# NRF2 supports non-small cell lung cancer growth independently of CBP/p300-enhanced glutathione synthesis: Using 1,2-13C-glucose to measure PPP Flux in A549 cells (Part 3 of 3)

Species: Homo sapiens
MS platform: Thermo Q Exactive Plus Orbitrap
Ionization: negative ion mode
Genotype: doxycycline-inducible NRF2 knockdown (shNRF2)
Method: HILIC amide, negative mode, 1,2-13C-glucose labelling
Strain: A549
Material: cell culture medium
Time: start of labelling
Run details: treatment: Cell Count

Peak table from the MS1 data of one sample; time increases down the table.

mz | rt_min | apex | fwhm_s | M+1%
155.035 | 0.11 | 1.0e5 | 1 | -
143.035 | 0.11 | 9.9e4 | 1 | -
109.040 | 0.12 | 1.5e6 | 1 | -
60.016 | 0.12 | 1.0e6 | 1 | -
95.024 | 0.12 | 9.3e5 | 1 | -
122.035 | 0.12 | 8.4e5 | 1 | -
108.019 | 0.12 | 7.1e5 | 1 | -
96.008 | 0.12 | 6.8e5 | 1 | -
72.992 | 0.12 | 6.8e5 | 1 | -
86.024 | 0.12 | 6.7e5 | 1 | -
111.019 | 0.12 | 6.2e5 | 1 | -
125.035 | 0.12 | 5.1e5 | 1 | -
124.051 | 0.12 | 5.0e5 | 1 | -
82.029 | 0.12 | 4.9e5 | 1 | -
73.028 | 0.12 | 4.8e5 | 1 | -
137.035 | 0.12 | 4.6e5 | 2 | -
113.035 | 0.12 | 4.2e5 | 2 | -
123.019 | 0.12 | 3.9e5 | 1 | -
110.035 | 0.12 | 3.9e5 | 1 | -
101.060 | 0.12 | 3.4e5 | 1 | -
87.044 | 0.12 | 3.2e5 | 1 | -
136.051 | 0.12 | 3.1e5 | 1 | -
121.040 | 0.12 | 3.0e5 | 1 | -
131.035 | 0.12 | 2.9e5 | 1 | -
84.008 | 0.12 | 2.9e5 | 1 | -
87.008 | 0.12 | 2.7e5 | 1 | -
110.024 | 0.12 | 2.4e5 | 1 | -
94.029 | 0.12 | 2.3e5 | 1 | -
112.039 | 0.12 | 2.2e5 | 1 | -
164.046 | 0.12 | 1.8e5 | 2 | -
135.019 | 0.12 | 1.8e5 | 1 | -
152.046 | 0.12 | 1.5e5 | 2 | -
71.013 | 0.12 | 1.5e5 | 1 | -
128.034 | 0.12 | 1.5e5 | 1 | -
98.035 | 0.12 | 1.4e5 | 1 | -
140.046 | 0.12 | 1.1e5 | 3 | -
83.048 | 0.12 | 1.0e5 | 1 | -
101.023 | 0.12 | 9.9e4 | 1 | -
121.003 | 0.13 | 2.1e5 | 1 | -
118.015 | 0.13 | 9.4e4 | 3 | -
99.019 | 0.14 | 1.6e6 | 1 | -
109.999 | 0.14 | 1.4e6 | 1 | -
100.003 | 0.14 | 1.3e6 | 1 | -
84.008 | 0.14 | 1.3e6 | 1 | -
124.998 | 0.14 | 1.1e6 | 1 | -
98.024 | 0.14 | 1.0e6 | 9 | -
339.904 | 0.14 | 9.3e5 | 1 | -
85.003 | 0.14 | 9.1e5 | 1 | -
88.003 | 0.14 | 8.3e5 | 1 | -
112.003 | 0.14 | 8.2e5 | 1 | -
75.008 | 0.14 | 8.1e5 | 1 | -
112.014 | 0.14 | 8.0e5 | 1 | -
111.019 | 0.14 | 7.6e5 | 1 | -
96.008 | 0.14 | 7.6e5 | 1 | -
86.024 | 0.14 | 7.3e5 | 1 | -
108.019 | 0.14 | 5.7e5 | 1 | -
124.014 | 0.14 | 5.2e5 | 1 | -
109.003 | 0.14 | 4.7e5 | 1 | -
87.008 | 0.14 | 4.6e5 | 1 | -
127.014 | 0.14 | 4.3e5 | 1 | -
114.019 | 0.14 | 4.2e5 | 1 | -
95.024 | 0.14 | 3.9e5 | 2 | -
71.013 | 0.14 | 3.4e5 | 1 | -
97.003 | 0.14 | 3.4e5 | 1 | -
110.024 | 0.14 | 3.3e5 | 1 | -
87.019 | 0.14 | 3.2e5 | 3 | -
138.030 | 0.14 | 3.1e5 | 1 | -
125.928 | 0.14 | 3.0e5 | 1 | -
127.998 | 0.14 | 3.0e5 | 1 | -
110.035 | 0.14 | 2.9e5 | 2 | -
125.035 | 0.14 | 2.8e5 | 1 | -
123.019 | 0.14 | 2.7e5 | 1 | -
147.946 | 0.14 | 2.6e5 | 1 | -
126.019 | 0.14 | 2.6e5 | 1 | -
126.030 | 0.14 | 2.4e5 | 2 | -
74.024 | 0.14 | 2.4e5 | 1 | -
139.014 | 0.14 | 2.2e5 | 1 | -
123.030 | 0.14 | 2.1e5 | 1 | -
152.009 | 0.14 | 2.1e5 | 1 | -
155.009 | 0.14 | 2.1e5 | 1 | -
84.019 | 0.14 | 1.9e5 | 2 | -
111.008 | 0.14 | 1.9e5 | 1 | -
136.998 | 0.14 | 1.7e5 | 1 | -
137.009 | 0.14 | 1.6e5 | 1 | -
139.998 | 0.14 | 1.6e5 | 1 | -
124.003 | 0.14 | 1.5e5 | 2 | -
153.030 | 0.14 | 1.5e5 | 4 | -
128.009 | 0.14 | 1.5e5 | 2 | -
130.014 | 0.14 | 1.4e5 | 2 | -
142.014 | 0.14 | 1.3e5 | 1 | -
96.019 | 0.14 | 1.3e5 | 1 | -
163.025 | 0.14 | 1.3e5 | 2 | -
138.019 | 0.14 | 1.3e5 | 1 | -
139.003 | 0.14 | 1.2e5 | 1 | -
130.998 | 0.14 | 1.2e5 | 1 | -
129.029 | 0.14 | 1.2e5 | 3 | -
137.035 | 0.14 | 1.2e5 | 4 | -
94.029 | 0.14 | 1.2e5 | 2 | -
154.025 | 0.14 | 1.1e5 | 1 | -
139.937 | 0.14 | 1.1e5 | 1 | -
149.944 | 0.14 | 1.0e5 | 2 | -
154.014 | 0.14 | 1.0e5 | 1 | -
116.034 | 0.14 | 9.2e4 | 2 | -
150.030 | 0.14 | 8.4e4 | 1 | -
134.046 | 0.14 | 1.4e6 | 2 | -
123.901 | 0.14 | 8.6e5 | 2 | -
346.872 | 0.14 | 3.8e5 | 3 | -
75.008 | 0.14 | 2.9e5 | 2 | -
146.907 | 0.14 | 2.7e5 | 4 | -
137.023 | 0.14 | 2.3e5 | 1 | -
127.896 | 0.14 | 1.1e5 | 2 | -
213.056 | 0.14 | 1.1e5 | 1 | -
129.018 | 0.14 | 9.9e4 | 14 | -
109.040 | 0.15 | 1.4e6 | 1 | -
132.056 | 0.15 | 1.2e6 | 1 | -
107.035 | 0.15 | 9.8e5 | 1 | -
120.056 | 0.15 | 7.8e5 | 1 | -
124.051 | 0.15 | 7.2e5 | 1 | -
171.067 | 0.15 | 5.6e5 | 1 | -
157.051 | 0.15 | 5.4e5 | 1 | -
118.040 | 0.15 | 5.2e5 | 1 | -
121.051 | 0.15 | 5.0e5 | 1 | -
105.045 | 0.15 | 4.8e5 | 1 | -
123.055 | 0.15 | 4.7e5 | 3 | -
186.078 | 0.15 | 4.3e5 | 1 | -
136.051 | 0.15 | 3.9e5 | 1 | -
148.051 | 0.15 | 3.4e5 | 1 | -
122.035 | 0.15 | 3.2e5 | 2 | -
134.035 | 0.15 | 3.0e5 | 1 | -
96.055 | 0.15 | 2.8e5 | 1 | -
348.870 | 0.15 | 2.7e5 | 3 | -
149.046 | 0.15 | 2.1e5 | 1 | -
111.933 | 0.15 | 1.7e5 | 1 | -
185.082 | 0.15 | 1.7e5 | 1 | -
143.035 | 0.15 | 1.4e5 | 2 | -
155.035 | 0.15 | 1.2e5 | 1 | -
91.029 | 0.15 | 1.0e6 | 1 | -
131.035 | 0.15 | 6.5e5 | 1 | -
90.009 | 0.15 | 5.5e5 | 1 | -
116.024 | 0.15 | 4.4e5 | 1 | -
97.040 | 0.15 | 4.0e5 | 2 | -
93.019 | 0.15 | 2.4e5 | 2 | -
82.029 | 0.15 | 2.4e5 | 2 | -
82.040 | 0.15 | 1.7e5 | 2 | -
121.040 | 0.15 | 1.5e5 | 1 | -
142.040 | 0.15 | 1.5e5 | 1 | -
67.029 | 0.15 | 1.4e5 | 1 | -
135.970 | 0.16 | 8.1e5 | 2 | -
223.020 | 0.16 | 1.6e5 | 24 | -
370.916 | 0.16 | 1.6e5 | 2 | -
560.876 | 0.16 | 3.5e5 | 5 | -
248.849 | 0.16 | 3.1e5 | 2 | -
132.867 | 0.16 | 2.7e5 | 4 | -
103.002 | 0.16 | 2.2e5 | 4 | -
112.039 | 0.16 | 2.0e5 | 12 | -
127.075 | 0.16 | 1.3e5 | 21 | -
148.906 | 0.16 | 1.1e5 | 3 | -
237.952 | 0.16 | 1.0e5 | 2 | -
257.939 | 0.16 | 8.4e4 | 8 | -
73.028 | 0.16 | 1.1e6 | 2 | -
249.099 | 0.16 | 4.9e5 | 2 | -
169.876 | 0.16 | 2.9e5 | 2 | -
85.028 | 0.16 | 2.9e5 | 9 | -
99.924 | 0.16 | 1.9e5 | 2 | -
116.968 | 0.16 | 1.2e5 | 2 | -
327.087 | 0.16 | 1.1e5 | 11 | -
167.877 | 0.17 | 3.3e5 | 72 | -
562.874 | 0.17 | 1.6e5 | 4 | -
72.008 | 0.17 | 3.9e5 | 10 | -
135.019 | 0.17 | 3.1e5 | 9 | -
116.923 | 0.17 | 1.3e5 | 3 | -
101.060 | 0.18 | 1.1e6 | 18 | -
87.044 | 0.18 | 9.0e5 | 3 | 8
101.023 | 0.18 | 1.9e5 | 3 | -
128.034 | 0.18 | 1.6e5 | 13 | -
348.043 | 0.18 | 1.1e5 | 3 | -
100.039 | 0.18 | 1.1e5 | 11 | -
305.010 | 0.18 | 9.0e4 | 12 | -
158.938 | 0.18 | 1.5e6 | 4 | 4
119.016 | 0.18 | 1.4e6 | 7 | -
115.075 | 0.18 | 9.5e5 | 35 | 8
129.091 | 0.18 | 7.3e5 | 2 | -
159.938 | 0.18 | 2.9e5 | 48 | -
235.953 | 0.19 | 9.5e5 | 42 | -
202.987 | 0.19 | 5.5e5 | 50 | -
248.846 | 0.19 | 5.4e5 | 3 | -
278.001 | 0.19 | 2.2e5 | 34 | -
248.994 | 0.19 | 1.3e5 | 3 | -
209.934 | 0.19 | 1.2e5 | 41 | -
180.041 | 0.19 | 9.7e4 | 4 | -
313.931 | 0.19 | 3.7e5 | 41 | -
196.994 | 0.19 | 3.6e5 | 43 | -
99.044 | 0.19 | 1.4e5 | 11 | -
130.991 | 0.20 | 6.5e5 | 3 | -
116.929 | 0.20 | 3.1e5 | 2 | -
188.971 | 0.20 | 1.8e5 | 11 | -
156.944 | 0.20 | 1.3e5 | 9 | -
354.086 | 0.20 | 1.2e5 | 8 | -
220.995 | 0.20 | 9.2e4 | 6 | -
172.957 | 0.20 | 1.2e6 | 57 | -
